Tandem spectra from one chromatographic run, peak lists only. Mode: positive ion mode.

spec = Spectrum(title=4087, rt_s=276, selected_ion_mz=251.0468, MZ=[44.0513,108.0139,126.0264], rel_int=[4,13,100])

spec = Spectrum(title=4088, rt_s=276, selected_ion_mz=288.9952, MZ=[108.0139,126.0248,163.9756,181.9818,288.9945], rel_int=[10,100,62,2,5])

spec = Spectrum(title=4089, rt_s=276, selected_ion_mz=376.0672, MZ=[126.0264,163.9720], rel_int=[100,4])

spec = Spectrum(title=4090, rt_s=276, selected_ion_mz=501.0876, MZ=[126.0248,251.0454], rel_int=[100,74])

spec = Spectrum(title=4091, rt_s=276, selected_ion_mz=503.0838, MZ=[108.0153,126.0248,127.0318,128.0221,251.0454,252.0439,252.3073,253.0445,344.2993], rel_int=[3,100,2,25,72,2,2,52,2])

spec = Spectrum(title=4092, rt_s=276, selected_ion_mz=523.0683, MZ=[126.0232,148.0096,251.0432,253.0512,273.0303,398.0388], rel_int=[5,100,2,2,59,24])

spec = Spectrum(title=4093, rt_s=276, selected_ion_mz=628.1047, MZ=[126.0264,128.0269,148.0113,251.0432,252.0484,253.0423,273.0233,376.0712,378.0633,398.0247,503.0885], rel_int=[12,2,6,100,4,60,9,19,28,4,2])

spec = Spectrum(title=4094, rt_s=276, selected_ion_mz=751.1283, MZ=[126.0264,251.0454,253.0423,376.0685,501.0888,626.1138,751.1382], rel_int=[5,46,3,79,100,5,2])

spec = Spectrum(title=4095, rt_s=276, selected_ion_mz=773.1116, MZ=[251.0409,398.0500,501.0857,523.0662,648.0848,773.1047], rel_int=[2,19,6,100,4,6])

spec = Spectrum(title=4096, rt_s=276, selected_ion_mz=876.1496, MZ=[251.0432,376.0630,398.0444,501.0888,523.0823,626.1067,751.1266], rel_int=[6,6,3,50,19,100,11])

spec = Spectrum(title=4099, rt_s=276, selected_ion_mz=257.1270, MZ=[69.0702,86.1001,98.9789,132.1060], rel_int=[5,100,2,18])

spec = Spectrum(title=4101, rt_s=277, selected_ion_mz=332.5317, MZ=[86.0974,108.0155,126.0250,127.0272,156.0898,163.9722,271.9681,273.0144,288.9973,289.9944,307.0038], rel_int=[3,9,96,3,3,20,3,8,100,4,5])

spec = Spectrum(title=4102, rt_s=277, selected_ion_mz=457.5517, MZ=[126.0266,127.0288,174.8862,251.0480,270.0225,288.9949,413.8814,414.0158,415.0201], rel_int=[100,3,2,3,24,13,2,78,10])

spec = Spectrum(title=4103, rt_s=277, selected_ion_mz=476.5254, MZ=[69.0679,78.9248,108.0111,120.0795,126.0250,127.0272,139.1232,147.0522,204.2184,251.0435,270.0294,273.9441,275.0967,288.9925,289.9920,307.0038,322.0570,345.0565,351.1422,351.9591,354.4365,406.3707,414.0158,415.0087,435.9926,445.4543,451.9739,469.9869], rel_int=[3,3,3,3,17,3,3,3,3,6,3,3,3,100,6,6,3,6,3,3,3,3,84,9,12,3,6,3])

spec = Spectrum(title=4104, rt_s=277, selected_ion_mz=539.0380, MZ=[163.9812,288.9973,414.0130,415.0201], rel_int=[17,41,100,3])

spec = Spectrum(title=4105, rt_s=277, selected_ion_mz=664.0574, MZ=[163.9830,288.9949,414.0158,428.0590,539.0296], rel_int=[2,6,100,2,2])

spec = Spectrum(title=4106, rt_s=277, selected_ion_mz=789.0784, MZ=[288.9925,414.0158,476.5234,539.0296,539.5420,601.5476,664.0500,789.0837], rel_int=[4,68,7,100,3,4,36,6])

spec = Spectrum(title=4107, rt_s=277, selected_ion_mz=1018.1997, MZ=[218.9740,335.2873,389.9275,399.2684,402.1999,413.3041,414.0130,420.8496,431.6634,433.0075,450.1412,470.2307,471.5237,473.7908,476.5479,500.7436,501.0959,502.3582,539.0459,626.1006,664.0645,751.1393,789.4983,813.6375,859.1918,876.1478,877.1340,1001.1725], rel_int=[2,2,2,2,2,2,7,2,2,2,4,2,2,2,2,2,4,2,11,25,7,65,4,4,4,100,4,28])

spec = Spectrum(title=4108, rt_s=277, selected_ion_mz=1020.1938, MZ=[179.8234,181.9650,250.1158,253.9959,255.8201,273.0191,288.8564,304.1026,320.0752,413.8300,582.5627,626.1216,628.1066,707.5912,708.0923,751.1200,753.1126,770.0882,770.5914,824.6182,832.6120,833.1230,876.1312,877.1423,878.1415,895.1144,1001.1725,1003.1478], rel_int=[5,5,5,5,5,5,11,5,5,5,11,11,11,22,11,32,42,85,16,11,41,16,65,22,100,22,11,27])

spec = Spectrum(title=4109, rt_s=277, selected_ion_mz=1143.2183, MZ=[101.1098,142.1481,214.8036,259.1531,292.0298,440.4851,463.5470,476.0909,501.0864,544.0038,564.7369,578.6887,587.3110,626.0936,648.0785,666.0615,686.0343,751.1161,753.1473,876.1603,878.1332,893.5425,955.5599,1001.1769,1002.1599,1018.1909,1126.1979,1143.2262], rel_int=[3,3,3,3,3,3,3,3,3,3,3,3,3,6,3,3,3,13,6,41,13,6,6,100,6,13,32,6])

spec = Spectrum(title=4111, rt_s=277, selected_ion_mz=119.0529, MZ=[41.0441,42.0369,45.9862,49.0136,54.0462,55.0562,56.0607,57.0595,58.0682,59.0728,60.0761,63.0275,65.0405,73.0900,74.0145,75.0299,79.0147,88.0593,89.0446,91.0556,92.0588,101.0463,119.0530], rel_int=[2,2,2,2,4,2,9,2,11,4,2,2,100,9,2,2,2,2,4,60,2,4,4])

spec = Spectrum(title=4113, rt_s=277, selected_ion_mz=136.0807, MZ=[65.0394,77.0396,79.0559,91.0570,94.0407,107.0507,118.0691,119.0377], rel_int=[21,3,2,100,2,20,2,8])

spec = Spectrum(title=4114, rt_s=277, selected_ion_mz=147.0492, MZ=[41.0405,56.0534,63.0264,64.9272,65.0405,67.0575,77.0396,84.0816,91.0570,103.0608,107.0493,119.0530], rel_int=[2,5,2,5,48,4,4,46,100,4,4,41])

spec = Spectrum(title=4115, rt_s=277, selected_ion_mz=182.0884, MZ=[77.0409,91.0570,95.0520,107.0522,119.0530,123.0483,136.0800], rel_int=[5,100,33,3,48,35,30])

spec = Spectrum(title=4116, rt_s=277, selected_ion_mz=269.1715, MZ=[77.0421,91.0570,95.0520,107.0507,110.0730,119.0545,123.0483,136.0800,147.0488,156.0863], rel_int=[4,100,18,4,16,36,43,41,3,5])

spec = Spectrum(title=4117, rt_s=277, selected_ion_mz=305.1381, MZ=[83.0628,95.0629,110.0745,112.0904,120.0595,123.0686,124.0794,139.0553,140.0730,150.0600,152.0741,156.0811,199.0936,200.0883,203.1113,204.1180,214.1080,226.1061,232.1176,241.1189,242.1019,243.1329,244.1156,252.0867,259.1305,261.1433,270.1010,288.1092], rel_int=[11,14,50,57,7,5,24,4,5,100,10,19,25,14,6,6,24,33,30,4,14,29,29,6,8,13,56,12])

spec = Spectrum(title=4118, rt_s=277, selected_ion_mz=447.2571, MZ=[72.0855,95.0629,110.0730,112.0933,122.0635,124.0810,140.0780,142.1012,150.0583,152.0741,156.0846,175.1242,176.0777,199.0956,200.0903,204.1241,214.1059,226.1082,232.1154,242.1019,243.1307,244.1200,257.1705,261.1456,270.0987,288.1116,305.1426,447.2536], rel_int=[14,30,40,72,14,30,11,11,78,18,19,56,14,30,18,14,59,55,41,20,73,51,28,28,100,23,20,78])

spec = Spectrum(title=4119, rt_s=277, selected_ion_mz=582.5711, MZ=[48.0580,131.0003,142.1029,158.1315,165.0555,169.9976,175.1261,184.0830,185.9640,219.7942,251.0546,270.0271,279.1135,294.9817,333.0394,338.9877,356.0788,380.9605,395.0449,401.1155,402.1209,403.0317,404.3080,414.0244,437.0027,447.2536,451.9769,457.9842], rel_int=[16,16,16,16,16,16,16,16,16,16,16,49,16,16,16,16,16,16,49,65,16,16,16,16,16,100,65,94])

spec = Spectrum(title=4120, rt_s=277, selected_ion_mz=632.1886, MZ=[72.9435,84.0443,126.0250,132.1012,146.8188,148.0132,155.1659,165.1007,169.9903,171.9897,173.9545,182.0958,208.0542,213.2677,240.1052,247.9911,251.0480,257.1232,295.6917,348.3851,376.0744,378.8923,414.0273,415.0144,444.4671,444.9799,451.9769,453.1698], rel_int=[50,50,100,50,50,50,50,50,50,50,50,50,100,50,50,50,100,100,50,50,100,50,50,50,50,50,100,50])

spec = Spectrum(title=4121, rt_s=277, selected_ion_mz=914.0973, MZ=[89.9566,129.1219,140.1113,143.1300,147.8867,169.9921,251.0502,284.0493,379.0592,414.0215,430.8987,443.8570,444.9917,473.9529,539.0459,602.0337,632.2484,663.4852,664.0500,677.9966,723.2094,725.9634,726.5240,726.9976,733.0845,783.1299,789.0758,789.4943], rel_int=[6,6,6,6,6,6,6,6,6,12,6,6,6,6,17,12,6,6,68,6,6,6,12,6,6,6,100,6])

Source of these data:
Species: Homo sapiens
Mass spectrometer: ABI Sciex 6600 TripleTOF
Preparation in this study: Cells extracted with acetonitrile:methanol:water 2:2:1 with labeled internal standards, homogenized, sonicated, dried, reconstituted in 50% acetonitrile; HILIC (BEH Amide) UPLC with TripleTOF 6600 IDA, positive mode.
Study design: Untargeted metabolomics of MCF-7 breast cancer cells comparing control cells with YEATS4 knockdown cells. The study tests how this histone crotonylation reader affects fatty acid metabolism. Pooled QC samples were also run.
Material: breast cancer cells
Genotype: wild type
Strain: MCF-7
This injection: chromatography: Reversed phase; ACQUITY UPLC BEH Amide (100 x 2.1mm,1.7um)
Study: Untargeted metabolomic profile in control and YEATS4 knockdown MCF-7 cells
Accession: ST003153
